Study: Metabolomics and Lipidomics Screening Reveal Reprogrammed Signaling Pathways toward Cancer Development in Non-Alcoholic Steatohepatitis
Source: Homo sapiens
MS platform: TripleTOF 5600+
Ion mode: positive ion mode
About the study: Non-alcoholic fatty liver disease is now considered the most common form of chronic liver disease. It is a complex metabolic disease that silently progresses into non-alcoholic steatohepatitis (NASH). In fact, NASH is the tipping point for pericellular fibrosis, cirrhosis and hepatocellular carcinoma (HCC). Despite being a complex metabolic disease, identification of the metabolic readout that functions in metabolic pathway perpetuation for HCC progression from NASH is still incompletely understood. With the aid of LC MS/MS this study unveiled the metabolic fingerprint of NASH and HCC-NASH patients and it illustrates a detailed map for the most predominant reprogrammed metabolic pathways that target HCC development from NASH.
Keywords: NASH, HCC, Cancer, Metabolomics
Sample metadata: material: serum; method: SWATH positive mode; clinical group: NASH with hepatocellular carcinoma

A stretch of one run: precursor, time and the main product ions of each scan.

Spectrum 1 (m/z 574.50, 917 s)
dominant, 40-100% at m/z 464.2855 / 559.2989 / 563.3285 / 569.2003.
intermediate, 10-40% at m/z 445.1810 / 465.2826 / 482.2960 / 551.2094 / 551.2971 / 553.2792 / 557.2939 / 561.3114 / 562.3337 / 563.2224 / 564.3314 / 565.3247 / 565.3832 / 567.1706 / 568.1530 / 570.1934 / 570.3428 / 571.2438.

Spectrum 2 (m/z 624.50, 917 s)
dominant, 40-100% at m/z 303.1685 / 313.1526 / 317.1856 / 482.2668 / 607.3505 / 608.3534.
intermediate, 10-40% at m/z 180.1011 / 194.1163 / 318.1884 / 329.1274 / 341.1244 / 355.0693 / 443.1791 / 483.2642 / 520.2220 / 601.1635 / 603.3171 / 604.3224 / 605.3298 / 609.3488 / 610.1821 / 611.1870.

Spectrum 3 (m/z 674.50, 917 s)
dominant, 40-100% at m/z 480.1270 / 481.1372 / 669.2605.
intermediate, 10-40% at m/z 352.1192 / 355.0732 / 357.1063 / 373.0786 / 429.0876 / 465.1660 / 482.1429 / 483.1372 / 633.2756 / 651.3063 / 651.3672 / 653.3237 / 657.3560 / 661.3453 / 663.2714 / 663.3737 / 667.2967 / 670.2573 / 672.2780.

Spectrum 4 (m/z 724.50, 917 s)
dominant, 40-100% at m/z 613.4067 / 701.2492 / 705.3482 / 706.2023 / 707.3591 / 708.3530 / 710.3789 / 712.3882 / 713.3980 / 715.2349 / 715.3422 / 718.2044.
intermediate, 10-40% at m/z 383.3322 / 701.3619 / 705.2901 / 705.4096 / 709.3399 / 711.2627 / 713.2589 / 713.3067 / 716.2061 / 719.4341.

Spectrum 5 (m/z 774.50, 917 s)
dominant, 40-100% at m/z 751.4294 / 754.1859 / 754.4350 / 755.3345 / 757.3273 / 758.2419 / 759.2358 / 759.3737 / 760.2266 / 760.3909 / 762.8976 / 763.3793 / 765.3751 / 768.4730 / 769.2705 / 770.5007 / 772.5421.
intermediate, 10-40% at m/z 753.3042 / 764.4780 / 765.5080 / 769.4457 / 770.2796.

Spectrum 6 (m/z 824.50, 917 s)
dominant, 40-100% at m/z 425.1365 / 590.4152 / 806.4716 / 807.2215 / 808.2888 / 808.4254 / 809.4131 / 810.4653 / 812.5236 / 813.4120 / 813.9271 / 814.4131 / 818.5002 / 819.4819 / 820.4950 / 822.3956.
intermediate, 10-40% at m/z 589.4063 / 776.4544 / 807.4053 / 808.6061 / 822.1735 / 822.5745.

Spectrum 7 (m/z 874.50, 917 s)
dominant, 40-100% at m/z 792.3781 / 817.5315 / 832.5155 / 851.4990 / 853.4214 / 854.5095 / 855.3755 / 855.5858 / 856.3897 / 857.5320 / 859.2803 / 860.5631 / 861.4409 / 861.7321 / 863.4680 / 864.4210 / 865.1047 / 865.4111 / 867.5136 / 868.4777 / 870.2150 / 871.4061.

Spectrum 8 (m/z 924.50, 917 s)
dominant, 40-100% at m/z 120.0784 / 136.0736 / 398.2036 / 416.2106 / 417.2249 / 904.0227 / 907.9847 / 908.2567 / 908.4147 / 908.8519 / 910.8117 / 911.3457 / 912.2032 / 913.0783 / 914.1930 / 915.0226 / 915.5789 / 917.5051 / 918.1356 / 918.5925 / 920.5330 / 922.4254.

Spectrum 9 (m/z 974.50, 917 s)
dominant, 40-100% at m/z 120.0815 / 248.1250 / 416.2172 / 585.1733 / 702.3470 / 950.9127 / 951.4614 / 951.6498 / 957.0040 / 957.3865 / 958.1714 / 963.4590 / 965.5703 / 966.4203 / 967.8951 / 968.0308 / 969.3693 / 969.5656 / 970.5897 / 972.0008 / 972.4536 / 972.5970.

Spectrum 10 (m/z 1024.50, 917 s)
dominant, 40-100% at m/z 120.0801 / 136.0748 / 288.1523 / 416.2121 / 702.3384 / 1010.5071 / 1014.6071 / 1020.8442.
intermediate, 10-40% at m/z 248.1271 / 398.2000 / 669.3600 / 740.3088 / 796.4152 / 1004.7022 / 1009.5824 / 1009.7286 / 1011.6045 / 1012.4707 / 1013.5198 / 1014.1600 / 1015.0193 / 1016.3306.

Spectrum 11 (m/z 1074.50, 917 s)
dominant, 40-100% at m/z 288.1541 / 416.2086 / 685.2288 / 702.3333 / 1044.0454 / 1047.4496 / 1053.4365 / 1054.5712 / 1054.8859 / 1057.2930 / 1058.0088 / 1059.9133 / 1060.3704 / 1062.3524 / 1063.6428 / 1065.6456 / 1067.5107 / 1067.5992 / 1069.3857 / 1070.4691 / 1071.3461.
intermediate, 10-40% at m/z 1064.4904.

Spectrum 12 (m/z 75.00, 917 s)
dominant, 40-100% at m/z 59.0493.
intermediate, 10-40% at m/z 53.0030 / 53.0378 / 69.0445.
minor, 0-10% at m/z 50.0129 / 55.0526 / 56.0537 / 60.0523 / 60.0861 / 61.0262 / 61.0379 / 63.9969 / 70.0644.

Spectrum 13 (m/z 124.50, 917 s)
dominant, 40-100% at m/z 58.0638 / 118.0844.
intermediate, 10-40% at m/z 59.0478 / 59.0709 / 65.0369 / 67.0469 / 72.0798 / 73.0626 / 77.0382 / 107.0650 / 119.0849 / 121.0268.
minor, 0-10% at m/z 55.0532 / 79.0502 / 84.9595 / 91.0527 / 106.0610 / 108.0780 / 114.0961 / 116.0672 / 120.0804 / 122.0968.

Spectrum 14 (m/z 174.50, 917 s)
dominant, 40-100% at m/z 135.0440 / 149.0233 / 158.1530.
intermediate, 10-40% at m/z 59.0479 / 73.0628 / 84.9584 / 93.0688 / 105.0694 / 107.0474 / 121.0990 / 130.0670 / 133.0650 / 135.1045 / 145.0785 / 156.0827 / 157.0826 / 158.0962 / 162.1110 / 163.1162 / 164.0301 / 170.0973 / 171.1510.

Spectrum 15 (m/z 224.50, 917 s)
dominant, 40-100% at m/z 149.0244 / 205.1596 / 214.2534.
intermediate, 10-40% at m/z 73.0646 / 91.0553 / 121.0636 / 145.1058 / 147.1185 / 157.1028 / 159.0652 / 161.0957 / 165.0559 / 173.0854 / 177.0525 / 177.1297 / 193.1609 / 195.1012 / 203.1302 / 207.1699 / 217.1092 / 220.1801 / 221.1880.

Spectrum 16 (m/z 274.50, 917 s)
dominant, 40-100% at m/z 149.0238.
intermediate, 10-40% at m/z 150.0280 / 256.3007.
minor, 0-10% at m/z 205.0844.

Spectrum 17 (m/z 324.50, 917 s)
dominant, 40-100% at m/z 98.9824 / 174.9899 / 277.2168 / 312.3262 / 314.3393.
intermediate, 10-40% at m/z 112.8930 / 176.9854 / 209.1160 / 250.9977 / 255.1225 / 279.2305 / 283.1822 / 285.1907 / 295.2234 / 296.1361 / 297.1689 / 307.1938 / 307.2446 / 309.1549 / 311.1812 / 313.3347 / 315.3421.

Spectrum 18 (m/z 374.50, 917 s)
dominant, 40-100% at m/z 105.0688 / 149.0239 / 351.1936 / 353.2076 / 367.1884 / 368.2816.
intermediate, 10-40% at m/z 129.0560 / 135.1156 / 177.1037 / 267.0063 / 277.2118 / 337.2370 / 352.2036 / 354.2433 / 355.0699 / 355.2319 / 355.2733 / 356.2771 / 361.2421 / 365.1746 / 369.2603 / 371.2487.

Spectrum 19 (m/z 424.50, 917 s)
dominant, 40-100% at m/z 409.1689.
intermediate, 10-40% at m/z 105.0706 / 267.1258 / 295.1102 / 373.2737 / 387.1838 / 391.2814 / 401.2179 / 405.1924 / 409.2631 / 410.1729 / 410.3025 / 411.1989 / 413.2494 / 414.2972 / 415.2498 / 416.2571 / 416.2936 / 417.2200 / 419.2110 / 421.2440 / 422.2534.

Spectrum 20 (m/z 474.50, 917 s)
dominant, 40-100% at m/z 184.0727 / 341.0165 / 463.2466 / 464.2811 / 465.2701 / 468.3126.
intermediate, 10-40% at m/z 221.0852 / 414.3066 / 429.0874 / 445.1216 / 446.1209 / 447.1220 / 451.2363 / 453.1928 / 457.2560 / 458.3496 / 459.2152 / 460.3007 / 461.2399 / 466.2763 / 467.2650 / 469.3109.

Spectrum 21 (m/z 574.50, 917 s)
dominant, 40-100% at m/z 464.2828 / 561.3189 / 563.3322 / 569.2022.
intermediate, 10-40% at m/z 381.0841 / 397.0770 / 465.2845 / 482.2919 / 500.3063 / 517.3327 / 551.2029 / 551.2873 / 553.2986 / 557.2849 / 559.3065 / 560.2931 / 563.2114 / 564.3347 / 565.3411 / 567.1663 / 568.1515 / 570.2057.

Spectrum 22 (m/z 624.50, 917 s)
dominant, 40-100% at m/z 303.1692 / 313.1532 / 317.1843 / 482.2666 / 603.3135 / 607.3496 / 608.3492.
intermediate, 10-40% at m/z 180.1008 / 194.1168 / 315.1625 / 318.1878 / 329.1222 / 341.1263 / 355.0682 / 478.2284 / 483.2652 / 520.2225 / 604.3176 / 605.3333 / 606.3315 / 610.1849 / 611.1840.

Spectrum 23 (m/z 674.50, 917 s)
dominant, 40-100% at m/z 481.1356 / 651.3300 / 669.2469.
intermediate, 10-40% at m/z 351.1122 / 373.0834 / 465.1678 / 480.1352 / 482.1398 / 651.2247 / 653.2144 / 653.3712 / 654.2346 / 656.2673 / 657.3281 / 659.2720 / 661.3610 / 663.3528 / 664.2766 / 665.3449 / 667.2894 / 670.2561 / 671.2565.

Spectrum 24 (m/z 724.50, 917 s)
dominant, 40-100% at m/z 383.3386 / 401.3438 / 409.1599 / 701.1723 / 701.3638 / 705.3503 / 705.4155 / 706.2172 / 707.2407 / 707.3419 / 708.3504 / 709.3831 / 710.3848 / 711.3885 / 713.2793 / 715.2374 / 716.3561 / 717.3278 / 719.3677 / 722.1789.
intermediate, 10-40% at m/z 184.0742 / 715.3519.

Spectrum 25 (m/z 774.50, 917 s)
dominant, 40-100% at m/z 409.1596 / 694.3992 / 753.3291 / 753.4778 / 755.3907 / 756.2141 / 757.3029 / 758.2262 / 759.2073 / 760.1795 / 761.4053 / 761.5272 / 762.1342 / 762.3787 / 763.1248 / 763.3895 / 768.4455 / 768.6738 / 769.2562 / 769.3421 / 771.4115 / 772.5577.

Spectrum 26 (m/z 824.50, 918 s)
dominant, 40-100% at m/z 805.3960 / 806.4888 / 807.4858 / 807.5605 / 812.4470 / 815.4517 / 818.5003 / 819.4662 / 820.4953 / 820.6329 / 822.7324.
intermediate, 10-40% at m/z 120.0792 / 425.1296 / 589.4078 / 762.9096 / 802.5187 / 803.3602 / 804.4630 / 804.9669 / 810.4501 / 814.5098 / 821.7889.

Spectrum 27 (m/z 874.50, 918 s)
dominant, 40-100% at m/z 120.0796 / 416.2187 / 569.2043 / 719.3898 / 843.7217 / 853.2797 / 853.3996 / 854.2255 / 854.4040 / 855.5077 / 856.3660 / 856.4799 / 859.2810 / 859.5654 / 860.6363 / 862.4562 / 863.3378 / 866.5378 / 868.5021 / 869.5056 / 871.5002 / 872.5501.

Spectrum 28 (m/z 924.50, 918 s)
dominant, 40-100% at m/z 120.0825 / 416.2171 / 897.4113 / 900.5775 / 901.4818 / 902.3341 / 904.3155 / 908.2068 / 909.3105 / 910.1283 / 910.2357 / 910.4477 / 910.5493 / 910.6864 / 911.4739 / 912.1531 / 913.9528 / 916.5515 / 919.3651 / 921.3663 / 922.0323 / 924.4882.

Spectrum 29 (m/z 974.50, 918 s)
dominant, 40-100% at m/z 120.0800 / 248.1260 / 416.2171 / 585.1773 / 702.3471 / 957.8740 / 960.1422 / 969.9122 / 970.8685 / 971.0104 / 972.0847.
intermediate, 10-40% at m/z 136.0749 / 288.1532 / 703.3529 / 954.7945 / 962.8735 / 963.5161 / 963.7708 / 967.5225 / 971.9272 / 972.6321 / 972.9343.

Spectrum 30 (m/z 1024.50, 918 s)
dominant, 40-100% at m/z 288.1540 / 416.2129 / 1004.4962 / 1006.5385 / 1020.4734 / 1022.8477.
intermediate, 10-40% at m/z 120.0801 / 585.1729 / 702.3485 / 1001.2044 / 1002.4701 / 1005.1412 / 1007.2971 / 1008.8192 / 1010.5206 / 1014.6218 / 1015.3599 / 1015.5281 / 1015.7424 / 1016.2382 / 1016.9952 / 1018.3601.

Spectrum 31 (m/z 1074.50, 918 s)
dominant, 40-100% at m/z 288.1569 / 416.2171 / 544.2664 / 685.2325 / 702.3494 / 1044.0524 / 1051.6056 / 1051.8511 / 1052.7632 / 1054.5292 / 1061.6858 / 1064.4214 / 1065.5586 / 1068.0123 / 1068.6201 / 1069.0465 / 1070.0681 / 1072.4712.
intermediate, 10-40% at m/z 585.1762 / 1056.3033 / 1065.8883 / 1072.8102.

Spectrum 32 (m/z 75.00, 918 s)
dominant, 40-100% at m/z 59.0483.
intermediate, 10-40% at m/z 53.0005 / 60.0812 / 61.0321 / 69.0441.
minor, 0-10% at m/z 50.0111 / 53.0373 / 56.0520 / 60.0452 / 70.0631 / 72.0480 / 72.0788 / 73.0374.

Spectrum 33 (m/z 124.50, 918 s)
dominant, 40-100% at m/z 58.0645 / 118.0836.
intermediate, 10-40% at m/z 59.0485 / 59.0710 / 65.0373 / 71.0475 / 73.0636 / 93.0636 / 117.0702 / 119.0891 / 120.0806 / 121.0275 / 122.0933.
minor, 0-10% at m/z 55.0548 / 58.0292 / 72.0801 / 77.0380 / 80.0496 / 84.0795 / 108.0770 / 114.0880 / 121.0778.

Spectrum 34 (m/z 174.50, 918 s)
dominant, 40-100% at m/z 135.0439 / 149.0247 / 158.1557.
intermediate, 10-40% at m/z 73.0650 / 84.9606 / 91.0549 / 93.0662 / 105.0695 / 107.0834 / 115.0554 / 121.0285 / 129.0657 / 133.0674 / 135.1073 / 150.1252 / 156.0800 / 158.1004 / 161.0855 / 162.1139 / 163.0398 / 165.1462 / 170.0954.

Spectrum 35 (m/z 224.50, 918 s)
dominant, 40-100% at m/z 149.0230 / 205.1561 / 214.2519.
intermediate, 10-40% at m/z 93.0689 / 121.0643 / 129.0674 / 137.0911 / 141.0016 / 159.0646 / 161.0913 / 165.0542 / 175.1508 / 177.0557 / 177.1267 / 180.1701 / 195.1037 / 195.1383 / 206.1602 / 207.1767 / 218.1067 / 219.1732 / 220.1812.

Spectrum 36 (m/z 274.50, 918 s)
dominant, 40-100% at m/z 149.0227.
intermediate, 10-40% at m/z 150.0257 / 256.2960.
minor, 0-10% at m/z 195.1014 / 205.0851 / 257.3037.

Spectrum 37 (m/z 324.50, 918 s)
dominant, 40-100% at m/z 98.9823 / 174.9902 / 251.0003 / 277.2136 / 312.3227 / 314.3401.
intermediate, 10-40% at m/z 112.8944 / 133.0976 / 176.9893 / 252.9962 / 279.2296 / 287.1980 / 293.2065 / 301.1401 / 305.1727 / 307.1257 / 307.2371 / 313.3297 / 315.1742 / 317.1764 / 321.1354 / 321.2227.

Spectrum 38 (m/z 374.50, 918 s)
dominant, 40-100% at m/z 105.0700 / 149.0235 / 351.1902 / 352.2031 / 353.2090 / 354.2443 / 355.0912 / 365.1675 / 367.1903 / 368.2821 / 369.2597.
intermediate, 10-40% at m/z 129.0576 / 131.0857 / 133.0912 / 267.1248 / 299.1770 / 342.2185 / 345.2362 / 351.2870 / 355.2554 / 356.2799 / 370.2516.

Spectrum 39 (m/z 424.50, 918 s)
dominant, 40-100% at m/z 105.0695 / 409.1669 / 409.3006 / 414.2981.
intermediate, 10-40% at m/z 121.0656 / 133.0968 / 165.0885 / 267.1245 / 373.2327 / 387.1702 / 397.3003 / 401.1383 / 402.1385 / 403.1933 / 404.2503 / 405.2299 / 410.1696 / 410.2815 / 411.2864 / 417.2016 / 417.3085 / 419.2188.

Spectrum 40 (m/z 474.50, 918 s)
dominant, 40-100% at m/z 184.0727 / 341.0211 / 445.1185 / 463.2506 / 464.2776 / 468.3107.
intermediate, 10-40% at m/z 147.0665 / 287.1366 / 299.1399 / 429.0917 / 430.0879 / 453.2311 / 455.2285 / 458.3550 / 459.2089 / 461.2268 / 462.2553 / 465.2595 / 465.2949 / 467.2701 / 469.3152 / 471.2613.

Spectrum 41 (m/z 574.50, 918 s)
dominant, 40-100% at m/z 464.2821 / 559.2943 / 561.3162 / 563.3383 / 569.1989.
intermediate, 10-40% at m/z 465.2918 / 482.2899 / 500.3052 / 551.1881 / 551.2919 / 553.2812 / 555.2902 / 557.2796 / 560.3098 / 562.3229 / 564.3165 / 566.3738 / 567.1610 / 567.3286 / 568.1583 / 570.2010 / 571.2499.

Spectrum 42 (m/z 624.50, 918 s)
dominant, 40-100% at m/z 303.1706 / 313.1540 / 317.1865 / 482.2664 / 603.3204 / 605.3290 / 607.3517 / 608.3544 / 610.1857.
intermediate, 10-40% at m/z 194.1164 / 315.1576 / 318.1895 / 341.1302 / 355.0684 / 441.1633 / 443.1798 / 483.2693 / 520.2259 / 601.1760 / 604.3168 / 609.3597 / 611.1793.

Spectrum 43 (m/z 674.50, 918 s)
dominant, 40-100% at m/z 429.0919 / 480.1276 / 481.1335 / 669.2414.
intermediate, 10-40% at m/z 280.2667 / 298.2739 / 355.0721 / 373.0791 / 441.3411 / 465.1689 / 482.1457 / 542.2275 / 647.2466 / 650.3036 / 651.2388 / 651.3699 / 652.3242 / 657.3478 / 659.3251 / 665.2825 / 667.2971 / 671.2608.

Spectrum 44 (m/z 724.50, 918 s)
dominant, 40-100% at m/z 383.3336 / 559.3627 / 633.3378 / 705.3458 / 706.2067 / 707.3193 / 709.2921 / 709.4106 / 710.3743 / 711.3852 / 716.2238 / 719.2296 / 719.3879.
intermediate, 10-40% at m/z 401.3388 / 651.3519 / 701.3881 / 706.4042 / 708.2017 / 712.3018 / 715.2509 / 715.3614 / 722.3979.

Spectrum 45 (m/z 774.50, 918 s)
dominant, 40-100% at m/z 753.4622 / 755.4172 / 758.2317 / 759.2141 / 759.2809 / 760.1921 / 761.2137 / 769.4327 / 770.4220.
intermediate, 10-40% at m/z 409.1656 / 754.2052 / 762.1163 / 762.3683 / 763.2334 / 763.3483 / 764.4593 / 768.3690 / 769.2446 / 771.2640 / 771.4470 / 772.2726 / 772.5613.

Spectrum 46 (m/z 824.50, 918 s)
dominant, 40-100% at m/z 425.1442 / 589.4115 / 798.3951 / 802.4117 / 804.5162 / 806.4870 / 806.5817 / 807.3320 / 807.4800 / 808.5131 / 808.8417 / 811.3837 / 812.4330 / 813.4318 / 814.4536 / 816.2788 / 816.5688 / 817.5552 / 818.4983 / 819.3414 / 821.5162 / 824.4959.

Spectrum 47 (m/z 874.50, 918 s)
dominant, 40-100% at m/z 120.0805 / 416.2147 / 702.3369 / 734.3610 / 828.2775 / 850.9512 / 851.6923 / 854.4451 / 854.5758 / 855.1116 / 858.4048 / 858.6006 / 859.4836 / 860.3102 / 860.5870 / 861.4191 / 861.6031 / 866.4742 / 868.5497 / 869.3710 / 870.5376 / 871.3975.

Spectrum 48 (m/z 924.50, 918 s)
dominant, 40-100% at m/z 120.0797 / 416.2098 / 702.3446 / 872.2625 / 902.5183 / 904.2896 / 904.6064 / 905.6572 / 906.7770 / 910.1192 / 911.5840 / 911.8350 / 912.0399 / 913.4870 / 913.8664 / 915.5270 / 916.0359 / 917.9530 / 920.4827 / 921.8763 / 922.3903 / 922.4714.

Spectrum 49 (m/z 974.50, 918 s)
dominant, 40-100% at m/z 120.0807 / 416.2144 / 702.3371 / 902.1821 / 953.3064 / 956.6666 / 958.5257 / 960.2151 / 961.4999 / 963.9250 / 964.9857 / 965.5217 / 966.5430 / 967.3768 / 968.3539 / 968.6653 / 969.8744 / 970.8046 / 971.6060 / 971.8956 / 972.1196 / 972.4912.

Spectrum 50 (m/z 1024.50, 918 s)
dominant, 40-100% at m/z 416.2109 / 1020.4715.
intermediate, 10-40% at m/z 120.0792 / 248.1219 / 288.1523 / 398.1969 / 544.2723 / 585.1738 / 702.3417 / 767.4052 / 897.4644 / 1002.3461 / 1005.2816 / 1006.0541 / 1014.8093 / 1015.6088 / 1016.6846 / 1018.6114 / 1019.0803 / 1019.8719 / 1020.7719 / 1021.6581.

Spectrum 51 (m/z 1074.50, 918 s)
dominant, 40-100% at m/z 416.2089 / 1055.7605 / 1058.7002 / 1061.8474 / 1070.2507.
intermediate, 10-40% at m/z 288.1530 / 585.1796 / 685.2350 / 702.3351 / 740.2846 / 853.4248 / 944.4794 / 1043.7742 / 1053.5757 / 1055.1339 / 1056.5383 / 1060.6553 / 1061.3618 / 1062.5685 / 1063.8396 / 1066.8109 / 1071.4709.

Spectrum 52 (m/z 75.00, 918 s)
dominant, 40-100% at m/z 59.0494.
intermediate, 10-40% at m/z 53.0017 / 61.0414 / 69.0452.
minor, 0-10% at m/z 50.0181 / 52.0282 / 53.0389 / 55.0548 / 56.0486 / 60.0475 / 60.0804 / 70.0655 / 72.0826.

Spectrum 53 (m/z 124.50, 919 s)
dominant, 40-100% at m/z 58.0658 / 118.0876.
intermediate, 10-40% at m/z 59.0500 / 59.0721 / 65.0383 / 72.0819 / 73.0650 / 121.0296.
minor, 0-10% at m/z 55.0539 / 70.0651 / 77.0393 / 79.0588 / 86.0643 / 93.0543 / 107.0695 / 108.0812 / 109.0119 / 114.0922 / 116.0570 / 121.0937 / 122.0608 / 122.1000.

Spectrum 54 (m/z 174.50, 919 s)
dominant, 40-100% at m/z 135.0447 / 149.0246 / 158.1535 / 170.0927.
intermediate, 10-40% at m/z 59.0489 / 91.0552 / 105.0700 / 119.0519 / 128.0644 / 133.0673 / 133.1029 / 135.1103 / 144.0843 / 152.1426 / 153.0692 / 157.0987 / 158.0961 / 161.0972 / 162.1129 / 164.1385 / 165.0640 / 168.0845.

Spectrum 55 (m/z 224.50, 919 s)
dominant, 40-100% at m/z 149.0236 / 159.0660 / 205.1587 / 214.2526.
intermediate, 10-40% at m/z 81.0691 / 91.0521 / 93.0682 / 95.0836 / 119.0830 / 121.0637 / 133.0986 / 158.0277 / 165.0583 / 177.0575 / 195.1057 / 206.1599 / 207.1712 / 208.1674 / 211.1668 / 215.0964 / 217.1096 / 220.1803.

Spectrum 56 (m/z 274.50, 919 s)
dominant, 40-100% at m/z 149.0216.
intermediate, 10-40% at m/z 150.0243 / 256.2997.
minor, 0-10% at m/z 195.0995 / 205.0858.

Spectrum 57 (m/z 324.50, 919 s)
dominant, 40-100% at m/z 98.9840 / 174.9910 / 312.3227 / 314.3431.
intermediate, 10-40% at m/z 112.8949 / 176.9896 / 250.9980 / 277.2156 / 279.2310 / 283.1783 / 287.2069 / 297.2387 / 300.3227 / 307.2465 / 309.1544 / 311.2075 / 313.3286 / 314.1487 / 315.3427 / 317.1188 / 317.1849 / 318.2843.

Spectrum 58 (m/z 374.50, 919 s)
dominant, 40-100% at m/z 105.0696 / 149.0236 / 351.1942 / 353.2105 / 354.2463.
intermediate, 10-40% at m/z 119.0480 / 267.1234 / 301.2177 / 303.2292 / 327.2541 / 335.2226 / 345.2291 / 352.2055 / 355.0751 / 355.2584 / 363.2039 / 365.1598 / 367.1807 / 368.1878 / 368.2798 / 369.2602 / 371.2351.

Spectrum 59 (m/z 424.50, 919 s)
dominant, 40-100% at m/z 409.1644.
intermediate, 10-40% at m/z 185.1232 / 229.1447 / 267.1219 / 351.2227 / 387.1800 / 391.2569 / 397.3147 / 401.1508 / 403.1953 / 407.2308 / 410.1703 / 410.2964 / 414.2978 / 415.2356 / 415.3084 / 416.1680 / 416.2534 / 417.2127 / 419.2289 / 421.2476 / 422.2462.

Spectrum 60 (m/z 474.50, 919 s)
dominant, 40-100% at m/z 184.0734 / 299.1418 / 341.0156 / 445.1263 / 463.2422 / 464.2843 / 465.2624 / 468.3104 / 469.3154.
intermediate, 10-40% at m/z 147.0668 / 287.1390 / 300.1391 / 342.0230 / 369.1221 / 414.3000 / 429.0937 / 455.2285 / 458.3449 / 459.2107 / 461.2316 / 461.3230 / 471.2826.
